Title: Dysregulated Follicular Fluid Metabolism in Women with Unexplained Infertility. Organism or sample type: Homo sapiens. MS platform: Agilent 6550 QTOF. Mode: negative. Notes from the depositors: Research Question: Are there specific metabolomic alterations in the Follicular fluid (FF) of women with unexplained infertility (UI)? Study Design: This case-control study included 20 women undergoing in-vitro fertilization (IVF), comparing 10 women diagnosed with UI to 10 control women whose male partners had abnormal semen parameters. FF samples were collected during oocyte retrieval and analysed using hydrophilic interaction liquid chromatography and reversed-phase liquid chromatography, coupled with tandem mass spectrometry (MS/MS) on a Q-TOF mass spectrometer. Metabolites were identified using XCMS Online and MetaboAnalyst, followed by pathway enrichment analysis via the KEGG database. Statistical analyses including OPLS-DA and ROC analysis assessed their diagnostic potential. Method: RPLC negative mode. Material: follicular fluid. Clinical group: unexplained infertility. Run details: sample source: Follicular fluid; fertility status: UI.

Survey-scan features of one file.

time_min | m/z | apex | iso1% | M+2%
5.43 | 413.0026 | 9.1e2 | - | -
5.43 | 152.9958 | 7.1e2 | - | -
5.43 | 140.9170 | 7.1e2 | - | -
5.43 | 504.9976 | 6.2e2 | - | -
5.43 | 409.1884 | 5.3e2 | - | -
5.43 | 559.0258 | 4.9e2 | - | -
5.43 | 331.9818 | 3.8e2 | - | -
5.43 | 120.9895 | 3.4e2 | - | -
5.44 | 326.9940 | 1.2e3 | - | -
5.44 | 355.1570 | 1.1e3 | - | -
5.44 | 274.9953 | 1.1e3 | - | -
5.44 | 236.9909 | 9.2e2 | - | -
5.44 | 434.0047 | 8.2e2 | - | -
5.44 | 475.0075 | 8.1e2 | - | -
5.44 | 190.9922 | 8.0e2 | - | -
5.44 | 222.8469 | 7.9e2 | - | -
5.44 | 186.9990 | 7.9e2 | - | -
5.44 | 118.0278 | 6.7e2 | - | -
5.44 | 352.0864 | 6.2e2 | - | -
5.44 | 208.9850 | 5.3e2 | - | -
5.44 | 174.9980 | 5.0e2 | - | -
5.44 | 111.0065 | 5.0e2 | - | -
5.44 | 411.0862 | 4.9e2 | - | -
5.44 | 165.0168 | 4.4e2 | - | -
5.44 | 202.8269 | 3.3e2 | - | -
5.44 | 151.8729 | 3.0e2 | - | -
5.48 | 318.9914 | 1.4e3 | - | -
5.48 | 437.0072 | 1.3e3 | - | -
5.48 | 424.1412 | 8.6e2 | - | -
5.48 | 541.2141 | 7.4e2 | - | -
5.48 | 234.9308 | 7.4e2 | - | -
5.48 | 537.0116 | 6.1e2 | - | -
5.48 | 197.0022 | 6.0e2 | - | -
5.48 | 377.0843 | 5.8e2 | - | -
5.48 | 238.9906 | 5.3e2 | - | -
5.48 | 218.9331 | 4.4e2 | - | -
5.48 | 555.0266 | 3.6e2 | - | -
5.53 | 280.9865 | 1.6e3 | - | -
5.53 | 418.9976 | 1.2e3 | - | -
5.53 | 483.0111 | 1.2e3 | - | -
